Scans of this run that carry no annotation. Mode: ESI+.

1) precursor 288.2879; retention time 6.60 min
85.102 15
145.048 7
166.100 12
171.122 17
183.016 9
185.096 16
197.104 14
205.052 11
218.025 7
221.235 14
221.931 12
225.083 8
253.271 14
254.073 5
255.137 12
256.159 15
258.106 5
263.153 23
268.164 12
269.222 10
270.277 99
271.277 33
275.125 21
277.144 14
278.156 13
282.152 18
288.290 100

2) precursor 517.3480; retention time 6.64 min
131.081 6
136.122 4
153.052 6
164.043 4
175.101 4
177.126 6
178.128 5
183.111 4
184.059 4
187.110 5
217.136 4
235.142 4
249.186 4
294.789 4
295.148 4
306.181 5
313.160 4
335.282 4
347.160 4
349.212 5
353.280 4
359.207 5
401.199 4
404.316 4
445.201 4
449.271 6
455.227 4
456.361 5
474.210 6
490.923 5
501.321 5
514.349 4
515.262 5
515.321 13
515.391 4
517.348 100

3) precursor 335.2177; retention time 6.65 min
91.056 14
107.012 10
119.071 12
121.070 13
149.130 14
157.123 10
160.122 12
177.111 13
179.080 12
181.100 14
183.102 10
197.130 11
207.076 18
213.166 12
218.017 15
222.002 17
222.151 14
227.091 14
244.093 11
245.220 13
271.202 11
280.270 12
282.107 15
296.133 13
302.217 12
304.139 11
311.118 21
313.154 15
317.269 13
318.151 17
323.152 19
325.145 18
327.937 13
333.144 33
333.192 18
335.219 100

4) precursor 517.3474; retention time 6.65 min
81.069 6
83.084 5
151.080 5
154.128 5
171.078 4
184.073 4
196.095 5
205.100 4
210.094 6
234.085 4
241.093 4
243.173 8
251.201 5
271.168 4
277.185 4
280.164 4
285.145 5
285.175 4
346.271 5
347.290 6
351.212 4
365.277 4
376.147 4
399.180 5
410.157 5
410.192 6
413.322 5
418.744 6
449.043 6
466.784 4
479.271 5
498.497 5
500.317 4
514.304 9
515.323 9
517.349 100

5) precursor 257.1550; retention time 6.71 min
83.092 20
107.084 20
108.090 16
118.918 10
133.104 16
135.118 14
144.062 17
144.092 11
149.132 13
156.064 15
163.154 17
166.977 13
170.027 10
170.069 13
177.076 16
180.090 14
184.097 24
185.035 22
198.099 23
200.066 12
203.114 16
206.053 15
217.093 11
224.126 10
225.133 100
227.129 11
231.064 12
231.087 15
232.133 10
233.134 15
234.138 60
238.121 15
240.264 11
243.141 28
245.200 11
246.148 34

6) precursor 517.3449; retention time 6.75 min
104.105 11
125.002 6
135.084 8
137.091 5
167.079 5
184.076 22
190.953 6
202.009 5
203.102 6
241.233 6
243.103 6
245.196 7
252.269 6
264.267 23
308.259 6
327.184 5
329.198 6
335.188 5
338.164 5
354.167 6
381.224 5
406.155 9
413.233 6
415.658 6
435.206 7
461.320 6
471.271 5
484.261 6
485.230 6
497.323 6
501.300 5
501.320 6
514.303 19
515.292 10
515.346 23
517.349 100

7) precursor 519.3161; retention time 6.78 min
87.042 8
104.106 16
174.029 10
177.129 8
184.073 48
198.233 10
202.018 18
237.044 16
252.266 35
264.268 65
265.276 21
279.139 12
282.277 12
289.179 8
293.148 10
339.178 8
344.661 9
377.194 9
388.230 11
422.253 12
426.226 9
463.200 9
471.286 23
480.296 9
481.281 10
498.499 12
499.311 8
499.356 12
500.308 9
501.303 100
502.314 21
505.313 11
516.308 9
517.268 18
517.354 96
517.793 12

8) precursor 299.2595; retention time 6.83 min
95.084 16
107.045 9
117.069 7
129.092 13
133.098 14
145.129 11
148.030 11
157.101 9
167.089 8
169.109 13
181.016 9
183.121 15
187.019 8
190.166 20
199.012 5
199.144 13
203.092 7
211.146 10
213.153 9
223.099 9
249.092 5
251.043 9
252.275 12
253.165 7
253.202 25
253.287 13
263.022 10
264.277 7
271.272 8
273.115 12
280.210 7
282.278 100
283.274 9
295.087 7
299.256 21

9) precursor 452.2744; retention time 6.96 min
109.100 11
142.078 14
156.043 21
175.149 13
189.166 12
193.126 20
209.133 15
212.992 16
229.076 16
248.213 13
291.176 12
299.261 12
300.690 16
305.811 11
311.262 100
313.266 13
335.219 11
346.673 12
347.075 13
357.245 14
358.061 15
397.196 12
407.139 13
409.235 14
411.176 13
415.216 15
416.703 12
427.178 16
434.260 11
435.266 18
449.218 19
449.259 20
449.335 16
450.287 12
450.404 24
452.271 40

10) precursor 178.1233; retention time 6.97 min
91.052 11
95.086 8
119.051 10
121.099 14
139.000 8
178.125 100

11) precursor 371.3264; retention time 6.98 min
83.083 8
85.063 8
90.054 10
112.085 9
115.085 7
147.074 9
175.108 7
176.153 7
240.275 11
281.303 8
282.276 13
290.295 8
292.292 10
293.192 7
293.295 12
294.280 16
300.291 21
308.293 11
310.273 7
319.168 7
320.239 12
323.300 17
324.298 17
325.056 7
335.307 11
336.296 8
337.266 12
342.286 7
350.184 7
351.129 7
351.304 10
354.313 12
355.297 7
369.184 9
369.241 9
371.324 100

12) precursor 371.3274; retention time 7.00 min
99.092 8
110.055 9
123.119 12
132.062 8
179.152 8
190.961 9
202.152 8
226.071 8
229.072 12
237.030 10
247.258 9
264.135 9
264.237 7
282.280 13
290.287 7
293.295 13
294.279 23
306.287 11
308.294 14
319.290 10
321.894 9
323.300 19
324.296 11
324.847 12
325.211 8
336.303 11
337.293 8
337.676 8
340.776 13
341.326 7
354.304 8
354.321 9
369.175 8
369.239 16
369.358 14
371.329 100

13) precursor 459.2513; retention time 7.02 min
118.919 18
120.963 13
136.933 12
141.000 12
149.130 23
155.086 16
157.103 22
161.136 13
185.136 13
187.112 12
190.096 16
195.112 14
201.059 12
240.239 11
281.242 12
285.181 14
287.201 12
297.225 16
299.224 23
299.265 39
300.268 16
308.943 19
339.247 18
341.256 14
364.969 26
401.179 14
401.228 21
403.320 12
419.223 100
423.326 11
435.192 15
437.962 15
438.717 12
443.305 19
457.232 33
457.289 15

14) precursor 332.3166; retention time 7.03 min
100.074 5
109.107 8
117.072 7
136.934 8
143.085 11
157.102 7
162.948 7
169.096 8
179.050 11
179.086 8
184.075 6
195.178 10
196.946 7
204.064 6
211.152 7
218.116 9
233.145 12
235.172 12
238.148 8
239.116 12
251.126 10
263.087 7
266.268 6
268.870 14
296.292 9
297.297 13
301.366 12
309.224 8
310.151 11
311.174 15
313.174 7
314.293 15
319.170 11
330.194 7
330.220 9
332.316 100

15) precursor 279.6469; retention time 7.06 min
86.095 56
104.099 41
105.033 44
118.923 87
136.930 100
143.084 44
145.098 67
148.054 55
149.030 78
151.005 38
154.942 38
172.954 80
184.078 95
187.136 48
190.034 66
190.960 41
223.175 41
227.123 47
228.974 61
241.106 45
247.161 39
248.128 39
249.129 61
255.089 50
264.272 38
267.125 48
269.706 53
270.120 42
273.097 47

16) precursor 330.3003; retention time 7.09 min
83.085 11
87.022 4
93.065 4
99.117 4
133.105 4
135.120 4
155.076 5
157.105 6
163.147 5
175.112 4
194.118 4
211.124 4
212.990 4
213.126 5
214.989 4
220.106 4
235.135 4
237.220 10
251.177 9
252.186 6
252.267 4
254.079 5
262.255 4
264.275 6
265.277 5
266.130 4
283.288 5
288.977 5
290.124 6
294.279 13
296.285 4
311.190 4
312.286 5
314.308 7
316.253 5
330.297 100

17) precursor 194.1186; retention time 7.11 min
97.993 10
135.041 13
139.109 6
152.945 7
167.074 6
194.118 100

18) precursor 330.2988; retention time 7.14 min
75.064 12
91.053 11
106.071 5
109.100 7
121.063 5
123.116 9
135.052 7
136.945 6
147.000 8
165.088 6
167.143 6
171.114 5
173.059 6
181.164 5
182.010 8
205.096 8
210.183 5
217.080 6
225.054 5
227.178 11
232.933 5
251.130 5
251.192 14
254.158 5
264.268 6
270.155 5
270.282 13
275.107 7
279.163 5
307.157 6
309.143 6
315.206 7
315.239 12
321.162 6
328.165 6
330.303 100

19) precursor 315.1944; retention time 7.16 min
95.083 13
109.100 11
125.135 14
129.070 11
147.075 11
149.091 11
155.032 11
175.110 13
183.127 12
187.114 100
187.146 11
189.029 18
199.112 23
200.118 24
201.104 11
205.100 11
210.134 19
212.112 15
213.124 25
223.150 14
231.160 16
253.192 17
256.159 12
261.227 12
269.184 13
271.912 11
272.132 13
273.139 17
284.287 11
289.156 16
291.081 12
297.294 14
298.239 19
299.198 18
313.270 12
315.198 77

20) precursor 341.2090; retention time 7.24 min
129.075 5
130.037 5
137.121 5
153.093 6
158.929 8
161.126 9
175.144 9
221.114 6
227.188 6
249.129 9
258.121 6
269.708 12
274.133 7
275.204 5
279.197 6
280.248 8
298.147 8
301.109 7
302.332 12
305.061 9
305.851 5
307.163 8
309.109 9
321.154 7
321.279 18
321.661 10
323.093 8
323.196 77
324.204 20
325.242 6
328.192 10
329.058 9
331.177 7
339.237 7
339.696 6
341.208 100

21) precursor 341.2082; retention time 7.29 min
88.076 27
116.069 4
123.120 12
124.099 6
133.001 5
140.989 7
154.072 7
158.085 4
172.954 6
173.130 5
198.217 5
211.174 5
211.208 12
233.123 5
238.254 5
252.266 11
260.134 4
268.225 12
270.241 6
270.277 4
271.203 5
281.836 10
282.278 90
283.286 9
284.128 5
294.952 7
295.251 7
300.072 8
300.288 100
322.174 5
323.075 5
323.201 52
325.201 5
326.297 15
327.193 5
341.209 80

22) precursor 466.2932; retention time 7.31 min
109.098 11
111.043 13
124.019 11
139.147 11
146.105 20
148.084 12
152.077 14
161.127 12
162.946 15
164.041 12
176.953 12
184.071 21
230.087 12
240.062 12
247.238 11
251.125 16
297.201 13
299.254 20
325.269 70
337.218 11
385.188 12
405.253 16
406.126 11
410.352 12
411.331 14
414.190 12
414.761 13
445.289 11
447.321 22
448.285 23
451.296 14
463.364 22
464.229 14
464.272 18
464.340 27
466.300 100

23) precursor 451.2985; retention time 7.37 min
76.017 3
81.068 15
83.085 6
95.083 5
97.099 4
109.099 5
116.017 4
130.052 4
149.131 6
162.024 17
163.147 4
179.048 44
181.047 5
203.178 4
216.063 4
257.247 7
282.280 12
284.251 3
313.210 7
313.274 100
314.278 7
327.220 4
335.207 3
336.237 3
349.164 3
374.245 4
379.677 3
382.119 3
393.211 3
394.709 3
408.143 3
417.302 4
431.044 4
436.286 15
449.285 5
451.301 14

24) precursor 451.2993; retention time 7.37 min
76.020 9
81.069 6
83.089 3
107.085 6
109.099 4
119.085 5
137.059 3
137.132 5
149.132 9
162.022 26
179.048 73
180.053 5
191.049 4
191.086 3
211.061 4
216.059 3
227.066 3
237.092 5
264.925 3
273.253 6
277.091 3
282.279 8
313.274 100
314.281 8
368.191 4
381.190 3
393.233 6
415.296 5
434.224 3
435.320 3
436.279 11
437.292 3
449.188 3
449.291 3
449.323 3
451.304 23

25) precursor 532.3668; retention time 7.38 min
81.072 4
82.072 3
138.056 2
151.127 3
165.069 3
171.115 3
180.086 3
187.073 3
201.016 4
201.071 17
205.982 2
209.098 3
210.111 3
224.092 3
243.093 3
258.107 3
260.119 13
279.114 3
315.199 3
319.226 3
354.057 4
354.200 3
387.169 3
396.195 3
407.238 3
415.721 3
434.062 3
438.309 2
455.215 4
512.003 3
515.303 4
529.315 3
529.358 5
530.331 3
530.361 3
532.367 100

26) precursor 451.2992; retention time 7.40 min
81.068 3
116.012 2
162.023 3
179.049 11
216.061 3
273.256 2
282.280 14
283.281 3
313.274 100
314.278 12
393.238 3
436.279 20
437.284 3
449.288 2
451.299 4

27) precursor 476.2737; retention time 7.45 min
120.967 12
128.145 4
146.095 4
147.068 3
149.092 5
150.100 3
155.075 4
175.106 4
195.005 10
210.134 4
246.234 3
251.028 4
256.090 4
261.104 3
313.276 14
314.271 9
315.242 3
339.287 6
361.168 4
388.172 4
390.182 4
415.224 10
416.223 7
433.228 58
434.239 20
443.240 4
449.198 9
455.276 4
457.284 4
458.256 4
473.241 6
473.280 5
473.332 4
473.777 5
474.377 4
476.278 100

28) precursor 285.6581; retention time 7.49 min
111.119 36
112.985 27
117.068 26
118.918 100
136.930 55
158.032 26
161.963 27
167.022 36
172.950 58
177.088 52
180.959 74
184.073 61
193.954 33
206.990 40
210.974 30
221.084 34
224.104 36
228.982 28
233.216 45
240.268 40
242.993 27
256.256 37
263.161 30
266.283 37
271.092 30
275.150 41
277.147 45
277.179 36
284.144 28

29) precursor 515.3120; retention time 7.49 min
86.096 7
104.106 53
125.000 3
136.929 3
146.980 10
162.945 4
184.074 5
193.030 2
279.122 2
297.244 2
313.274 13
314.140 2
319.237 2
352.963 2
375.266 2
425.742 2
454.295 2
459.246 100
460.252 21
467.209 2
478.263 4
478.327 6
494.244 2
496.337 5
497.361 2
512.250 2
513.316 2
515.314 48

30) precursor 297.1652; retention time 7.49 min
86.105 33
88.075 25
97.099 25
110.104 27
123.115 26
159.116 19
179.067 57
180.908 30
184.961 28
195.943 35
210.959 22
214.934 22
215.955 22
225.102 31
226.944 19
227.938 25
239.231 44
246.979 22
256.008 67
261.226 43
265.737 36
267.854 39
270.219 29
270.277 91
270.961 20
274.027 30
275.831 25
277.154 100
279.234 33
282.014 26
282.277 66
284.014 24
293.075 20
294.147 26

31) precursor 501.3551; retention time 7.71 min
96.094 3
105.044 3
140.068 4
158.103 3
177.008 3
181.112 3
184.077 3
216.973 3
237.818 3
246.106 3
313.123 3
327.114 3
339.282 3
342.115 5
368.252 3
394.065 4
395.028 3
437.321 6
445.219 3
445.261 7
457.773 3
459.199 5
459.246 6
473.745 3
475.210 4
477.775 4
479.287 3
486.695 3
487.347 4
498.354 9
499.252 3
499.320 11
499.354 12
499.440 5
499.802 7
501.353 100

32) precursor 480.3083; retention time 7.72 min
86.095 11
97.102 3
104.106 89
105.106 4
109.102 5
121.104 7
125.000 30
135.117 3
161.130 3
166.060 7
181.025 11
184.074 71
185.078 5
217.128 3
219.180 4
224.820 3
239.839 4
240.098 13
241.104 4
247.240 4
290.099 4
308.295 12
309.302 5
339.289 83
340.290 10
341.297 4
419.263 5
425.346 5
434.378 3
443.356 9
462.297 24
463.293 6
464.306 3
469.768 4
477.306 3
480.313 100

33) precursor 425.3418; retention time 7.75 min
81.064 14
83.086 10
91.053 14
95.084 10
105.064 14
131.084 14
137.133 6
143.086 8
145.101 19
147.125 7
153.125 6
157.102 8
159.118 12
161.130 7
165.092 8
165.161 8
171.141 8
173.134 18
185.134 9
189.165 7
195.111 7
231.052 7
252.212 9
301.220 9
333.251 7
345.280 9
352.324 7
355.210 12
357.299 7
381.249 8
389.307 11
402.720 8
423.077 6
423.231 9
423.352 11
425.338 100

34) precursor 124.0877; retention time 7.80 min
123.056 16
123.091 19
124.041 100
124.088 40

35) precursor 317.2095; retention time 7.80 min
125.095 6
178.168 7
184.080 5
195.117 5
210.135 6
218.147 6
225.017 5
225.223 3
227.102 5
231.190 7
236.157 5
250.938 4
255.090 3
269.191 9
269.305 12
274.182 7
282.282 4
284.170 6
285.019 5
285.294 3
288.887 3
291.175 6
292.990 3
295.680 6
298.299 4
299.198 3
299.252 8
300.254 4
301.146 4
301.262 7
305.184 5
309.663 7
315.139 5
315.265 5
315.306 25
317.208 100

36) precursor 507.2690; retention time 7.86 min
113.097 5
124.126 6
133.101 7
151.110 5
155.010 10
155.110 6
176.992 16
184.074 13
189.121 8
195.001 12
200.147 6
240.269 6
245.224 5
264.119 6
269.033 9
278.098 6
303.240 10
313.271 18
314.274 7
339.288 18
340.132 6
347.153 6
365.293 6
366.318 9
374.686 6
406.231 6
415.713 6
425.187 5
447.227 6
492.532 8
493.315 9
504.315 5
504.344 7
504.380 6
505.358 13
507.267 100

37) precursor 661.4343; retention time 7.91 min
149.132 3
158.089 2
161.035 4
210.966 2
215.106 2
229.154 100
230.156 15
301.258 2
319.211 2
330.100 2
339.285 6
389.190 8
392.188 2
553.281 2
659.509 3
661.435 24

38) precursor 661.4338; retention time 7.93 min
155.012 3
229.155 100
230.156 10
258.091 2
389.188 4
659.384 3
661.434 29

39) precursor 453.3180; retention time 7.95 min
81.035 5
85.029 4
85.098 5
87.100 5
95.010 4
139.073 5
146.082 4
149.096 4
164.031 4
173.131 4
189.044 4
209.148 3
225.141 4
253.156 4
267.128 4
289.211 4
291.182 4
295.233 4
297.967 5
303.238 4
331.266 4
334.189 4
361.276 3
377.213 4
397.326 3
418.015 4
428.305 4
428.340 3
433.302 3
434.306 5
443.830 6
450.354 4
450.765 3
451.307 4
451.362 4
453.317 100

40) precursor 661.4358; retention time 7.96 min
147.036 4
149.135 4
157.055 4
173.127 4
183.146 5
195.075 4
202.133 3
229.156 100
230.157 7
239.104 4
275.202 3
278.295 3
285.032 5
310.227 4
313.185 5
323.147 5
349.173 4
374.141 4
382.160 4
389.194 8
413.225 4
440.195 4
464.321 4
475.818 4
500.324 3
511.287 4
583.460 4
603.417 4
616.098 4
643.445 7
645.469 4
650.683 4
659.395 6
659.420 8
659.496 4
661.438 50

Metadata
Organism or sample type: Mus musculus
Instrument: maXis
Sample: extract: ethanol-water (9:1); health: FVB NASH driven HCC, CD8ko; method: reverse phase C18, ESI positive, maXis Impact HD; genotype: Cd8a knockout; time: 4 months; antibiotics: none; strain: FVB; material: feces; treatment: high-fat diet
Title: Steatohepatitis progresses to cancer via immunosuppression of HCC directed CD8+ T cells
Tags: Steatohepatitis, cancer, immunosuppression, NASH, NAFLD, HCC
